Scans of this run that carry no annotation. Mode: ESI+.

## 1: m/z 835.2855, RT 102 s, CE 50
368.2483 5
379.3528 4
468.1020 7
483.1284 13
497.1420 36
498.1491 54
557.1641 72
557.2648 7
589.6577 4
616.1749 100
692.5721 4

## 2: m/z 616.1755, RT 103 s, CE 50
467.0923 1
468.1028 4
469.1110 1
470.1166 1
471.1273 1
481.1086 2
482.1190 5
483.1264 12
484.1379 1
496.1339 2
497.1420 36
498.1500 57
542.1382 1
543.1481 1
557.1629 72
616.1761 100

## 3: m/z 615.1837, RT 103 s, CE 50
466.1039 3
467.1089 5
468.1144 3
469.1239 2
480.1200 4
481.1266 11
482.1336 14
483.1301 4
494.1371 1
495.1454 8
496.1507 51
497.1564 73
498.1502 14
542.1593 1
555.1681 7
556.1707 70
557.1628 13
615.1836 100

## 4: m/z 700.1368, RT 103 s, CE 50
483.1336 37
498.1419 52
610.1433 100
672.1447 47

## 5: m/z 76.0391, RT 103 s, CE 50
43.4343 27
46.2633 28
54.3980 34
76.0395 100

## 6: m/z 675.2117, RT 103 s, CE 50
454.1932 59
454.2808 58
461.5376 54
497.1484 53
498.1399 92
499.1554 90
558.1622 100
616.1793 70
617.1821 83

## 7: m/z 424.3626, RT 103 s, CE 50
89.0595 100
123.1085 92
126.9500 93
133.1171 87

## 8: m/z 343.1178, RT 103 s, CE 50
52.1481 100
55.0127 90
63.4805 82
85.5550 100
145.5917 97
175.6999 94

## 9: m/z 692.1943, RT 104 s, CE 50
82.8903 8
162.1391 8
185.1747 9
470.7698 8
481.1270 13
495.1486 30
496.1544 52
524.9845 9
555.1669 72
614.1817 100

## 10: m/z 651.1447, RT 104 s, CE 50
351.7394 9
468.1075 9
481.1103 17
482.1208 34
483.1254 50
496.1358 15
497.1393 62
498.1509 57
541.1331 29
542.1418 33
555.1501 9
556.1521 15
557.1604 60
592.1326 20
600.1471 17
615.1667 100
616.1765 24
651.1469 30

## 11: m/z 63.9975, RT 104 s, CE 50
45.2467 100
49.0436 92
56.2498 90

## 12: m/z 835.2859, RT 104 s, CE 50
408.7338 4
418.4265 4
483.1233 12
484.1303 15
497.1431 13
498.1480 40
499.1528 47
557.1586 17
558.1659 72
616.1727 29
617.1786 100
658.2054 4

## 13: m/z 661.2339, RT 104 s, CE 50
468.1023 14
469.1145 19
470.1188 18
482.1198 24
483.1240 38
484.1331 37
485.1421 78
497.1401 52
498.1506 100
499.1597 13
543.1482 31
544.1535 61
557.1605 62
558.1671 23
602.1642 18
615.1675 22
616.1736 45
617.1824 42

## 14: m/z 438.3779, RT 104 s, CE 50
89.0595 99
105.8474 74
140.9935 71
215.7750 81
345.2592 100

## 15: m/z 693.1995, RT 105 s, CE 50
252.7326 27
496.1519 49
497.1593 50
556.1720 77
578.6586 31
615.1862 100

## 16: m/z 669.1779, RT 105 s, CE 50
465.0493 20
497.1421 39
498.1524 45
557.1653 69
616.1741 100

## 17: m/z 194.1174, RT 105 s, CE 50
51.7522 18
54.5418 19
58.0654 17
135.0445 100
194.1183 63

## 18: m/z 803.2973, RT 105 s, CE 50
443.4924 22
497.1434 32
498.1491 45
514.8945 17
557.1632 66
616.1723 100

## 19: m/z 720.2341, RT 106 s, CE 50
145.8483 20
269.7232 17
497.1444 47
498.1495 64
557.1642 68
616.1758 100

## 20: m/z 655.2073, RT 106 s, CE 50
79.3687 96
83.3652 85
90.9120 100
137.4231 80
580.8752 91

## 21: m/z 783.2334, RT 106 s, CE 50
90.1184 6
191.8003 6
472.1252 6
483.1359 6
484.1335 10
485.1398 8
497.1444 7
498.1486 37
499.1478 59
500.1536 32
557.1684 15
558.1643 44
559.1692 68
616.1776 17
617.1774 46
618.1813 100

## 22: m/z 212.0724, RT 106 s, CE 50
55.9879 14
58.0652 24
94.9656 15
150.0553 100

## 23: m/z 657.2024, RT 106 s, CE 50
134.0194 46
165.8626 44
235.2281 50
390.3384 53
497.1431 74
498.1518 60
557.1630 100
616.1792 72

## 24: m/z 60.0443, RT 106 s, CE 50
42.0338 1
43.0178 37
60.0444 100

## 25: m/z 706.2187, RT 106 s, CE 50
166.4981 20
427.6348 23
498.1523 59
557.1628 98
616.1711 100

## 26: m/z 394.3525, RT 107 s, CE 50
125.8903 67
128.7783 82
131.5672 100
143.6178 76

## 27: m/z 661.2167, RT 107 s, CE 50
468.1069 14
482.1197 23
483.1280 31
484.1345 26
485.1420 78
497.1411 40
498.1501 100
499.1527 12
543.1517 23
544.1542 53
557.1617 73
558.1648 18
571.1741 13
602.1616 15
615.1714 19
616.1738 31
617.1771 35
633.1714 13

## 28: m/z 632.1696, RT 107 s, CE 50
68.1089 25
498.1508 100
556.1555 34
571.1778 25

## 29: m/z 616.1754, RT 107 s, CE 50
467.0965 1
468.1026 5
469.1107 1
470.1193 1
471.1224 1
481.1111 2
482.1189 6
483.1265 12
484.1344 1
495.1284 1
496.1341 2
497.1418 40
498.1497 61
539.1522 1
543.1452 1
557.1628 77
616.1758 100

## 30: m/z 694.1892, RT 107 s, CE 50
467.0950 1
468.1009 3
469.1147 1
481.1107 1
482.1183 3
483.1261 11
496.1343 2
497.1425 34
497.2371 1
498.1501 48
557.1629 61
616.1758 100
657.2031 3

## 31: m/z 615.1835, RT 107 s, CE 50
466.1051 3
467.1077 5
468.1108 3
470.1357 2
480.1194 4
481.1271 10
482.1321 13
483.1342 4
494.1353 2
495.1447 10
496.1505 53
497.1561 77
498.1501 16
541.1429 2
555.1656 4
556.1709 74
557.1627 14
615.1838 100

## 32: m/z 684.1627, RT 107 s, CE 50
73.0466 6
106.0863 4
135.0622 4
290.1308 4
497.1438 10
498.1496 23
521.1396 100
521.2289 7
535.1567 5
550.1778 6
562.1711 6
579.1454 12
594.1688 59
612.1763 21
638.1603 18
656.1743 27

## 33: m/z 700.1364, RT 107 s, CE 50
175.0953 37
210.1877 33
256.0354 39
537.1155 42
577.5549 42
610.1423 100

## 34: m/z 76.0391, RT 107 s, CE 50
60.9865 44
76.0394 100

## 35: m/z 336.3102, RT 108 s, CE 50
52.8077 87
85.4015 78
89.0598 100
109.5715 81
118.7526 72
139.6372 78
171.0925 93
191.1006 80
232.5273 85

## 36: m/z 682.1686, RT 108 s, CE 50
73.0816 58
172.9449 55
195.2087 56
519.1467 100

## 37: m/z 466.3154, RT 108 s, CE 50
50.8850 85
56.7996 88
56.8619 80
215.3616 100

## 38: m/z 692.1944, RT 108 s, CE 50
100.0136 17
176.0977 12
217.7479 14
495.1478 30
496.1566 40
555.1638 85
572.8736 16
614.1838 100
681.4744 14

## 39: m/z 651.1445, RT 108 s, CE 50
108.1174 7
129.9198 8
173.0110 7
211.7877 8
468.1075 9
481.1143 17
482.1187 37
483.1289 54
496.1352 16
497.1438 61
498.1506 46
541.1331 22
542.1387 34
557.1641 52
592.1346 22
615.1670 100
616.1765 16
651.1458 29

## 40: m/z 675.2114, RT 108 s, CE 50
251.1629 45
498.1441 64
499.1549 69
617.1793 100

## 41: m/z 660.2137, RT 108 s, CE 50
127.0098 11
239.1111 10
483.1314 20
496.1363 12
497.1417 58
498.1486 66
557.1651 92
559.1431 19
614.1641 25
616.1771 100
632.1684 28

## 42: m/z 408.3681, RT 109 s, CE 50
56.3468 85
60.5599 80
69.0336 78
77.1931 79
81.8587 90
135.2379 89
248.1231 100

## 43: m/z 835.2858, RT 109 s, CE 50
275.0292 6
322.1606 6
454.9695 5
483.1283 11
497.1427 46
498.1510 54
557.1620 82
616.1769 100

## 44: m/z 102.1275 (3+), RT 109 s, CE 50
50.9945 3
53.1355 3
58.0654 3
66.3308 3
70.3860 4
74.0967 8
77.6432 3
82.5949 4
96.0023 3
102.1277 100
186.8331 4

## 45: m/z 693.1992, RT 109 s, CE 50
126.9692 44
497.1564 100
556.1719 97
615.1824 91

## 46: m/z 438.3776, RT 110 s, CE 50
89.0598 100
228.4252 74
372.3561 67

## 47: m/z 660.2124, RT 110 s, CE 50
468.1054 17
469.1124 20
482.1186 22
483.1244 46
484.1353 34
485.1418 89
497.1411 51
498.1487 100
499.1546 21
543.1473 22
544.1548 71
556.1548 17
557.1623 68
558.1684 21
602.1662 19
615.1708 30
616.1766 56
617.1837 47

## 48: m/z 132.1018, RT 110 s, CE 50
59.4712 8
65.4197 6
68.7291 6
71.8262 6
72.0808 12
86.0963 100
94.5081 8
132.1019 8

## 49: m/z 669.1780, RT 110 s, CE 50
232.1010 25
498.1502 46
502.6631 37
557.1605 51
616.1799 100

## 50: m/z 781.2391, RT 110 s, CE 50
125.1011 6
186.1757 6
328.3547 6
481.1285 17
495.1467 50
496.1545 74
555.1661 79
614.1808 100

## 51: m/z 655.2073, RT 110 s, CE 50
128.0219 100
157.4758 100
193.4853 94

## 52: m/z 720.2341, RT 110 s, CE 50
104.8851 21
289.2290 16
498.1515 52
557.1636 64
572.9555 16
616.1741 100

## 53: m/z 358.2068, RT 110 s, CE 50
63.6591 75
66.4848 69
103.0388 100
104.7405 68
107.8172 93
117.4712 77
119.7201 67
250.0854 78
266.3469 85

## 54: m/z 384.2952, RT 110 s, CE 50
53.8161 71
59.0491 70
70.0888 72
119.5073 75
173.7290 75
331.8518 100
366.5449 76

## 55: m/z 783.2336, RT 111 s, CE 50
467.0970 1
468.1023 3
469.1099 2
470.1214 1
482.1201 4
483.1263 12
484.1359 1
496.1376 2
497.1418 34
498.1500 57
557.1630 81
616.1761 100
657.2057 2

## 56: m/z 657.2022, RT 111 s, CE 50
101.9126 43
146.1845 42
497.1436 48
557.1692 63
607.3707 44
616.1796 100

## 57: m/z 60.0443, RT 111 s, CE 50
42.0338 1
43.0178 37
60.0443 100

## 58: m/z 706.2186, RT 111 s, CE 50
133.0116 58
413.2959 55
498.1462 100
499.1616 63
558.1653 77
617.1799 77

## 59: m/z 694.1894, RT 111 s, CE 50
118.9966 13
325.8070 12
446.0539 12
497.1462 30
498.1505 61
499.1510 51
500.1557 35
557.1627 39
558.1620 21
559.1714 78
616.1779 49
618.1790 100

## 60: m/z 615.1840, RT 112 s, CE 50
466.1042 3
467.1097 5
468.1139 2
470.1311 2
480.1212 3
481.1273 10
482.1337 14
483.1314 3
495.1459 10
496.0150 1
496.1511 51
497.1560 76
498.1508 13
555.1693 5
556.1707 72
556.2834 2
557.1639 13
615.1838 100

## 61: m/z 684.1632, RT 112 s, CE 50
106.0902 5
115.9720 6
163.0175 4
252.2647 5
298.2450 6
438.2028 5
497.1441 6
498.1500 32
521.1397 100
550.1824 8
562.1674 8
579.1450 16
594.1697 75
612.1830 16
638.1567 19
656.1677 19

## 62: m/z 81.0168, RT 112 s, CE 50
42.0337 3
63.0064 10
64.0141 3
65.9935 23
81.0170 100

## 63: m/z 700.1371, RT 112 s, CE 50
460.7119 44
519.9805 50
537.1154 67
544.1565 47
574.6349 40
610.1398 100

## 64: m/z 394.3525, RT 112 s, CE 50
52.7809 100
185.6947 88
276.6431 89
289.4777 87

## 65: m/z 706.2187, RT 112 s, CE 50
111.9519 47
343.1005 55
498.1523 69
557.1663 61
558.1633 94
617.1785 100

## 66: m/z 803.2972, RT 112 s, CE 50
231.8137 25
342.6527 26
497.1392 50
498.1468 60
557.1640 100
616.1769 100
736.7990 26

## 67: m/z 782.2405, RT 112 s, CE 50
145.1526 21
496.1514 76
497.1559 68
530.5818 19
555.1701 36
556.1756 95
557.1685 27
614.1772 26
615.1850 100
616.1804 34

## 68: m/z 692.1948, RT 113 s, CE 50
495.1502 42
496.1565 48
555.1669 60
614.1812 100
651.6588 30

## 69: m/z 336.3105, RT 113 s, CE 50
51.5645 83
52.7650 100
55.8814 93
88.9812 86
89.4392 87
100.4314 92

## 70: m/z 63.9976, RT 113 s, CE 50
47.2990 86
54.4802 100
60.6870 94

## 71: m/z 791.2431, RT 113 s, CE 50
203.7616 14
487.4599 13
497.1425 28
498.1512 40
557.1627 54
598.1691 17
616.1780 100
642.1785 29

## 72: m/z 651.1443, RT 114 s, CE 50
191.8171 9
216.9484 10
467.0995 12
468.0995 14
481.1117 17
482.1199 27
483.1283 62
496.1362 17
497.1431 77
498.1516 59
541.1331 37
542.1401 38
556.1548 19
557.1632 69
592.1311 19
615.1691 100
616.1771 23
651.1479 27

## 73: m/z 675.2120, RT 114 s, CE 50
201.8152 44
483.1179 44
499.1615 50
557.1597 58
558.1646 58
617.1820 100

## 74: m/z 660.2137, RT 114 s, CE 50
294.0552 8
410.9500 10
462.5208 9
483.1292 15
497.1439 36
498.1491 64
557.1609 74
616.1757 100
632.1752 15

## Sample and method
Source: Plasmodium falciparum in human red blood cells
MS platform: Thermo Orbitrap Exploris 240
Strain: PfD7-GFP
Time: 8 h
Health: infected
Material: red blood cells
Dose: 41 µM
This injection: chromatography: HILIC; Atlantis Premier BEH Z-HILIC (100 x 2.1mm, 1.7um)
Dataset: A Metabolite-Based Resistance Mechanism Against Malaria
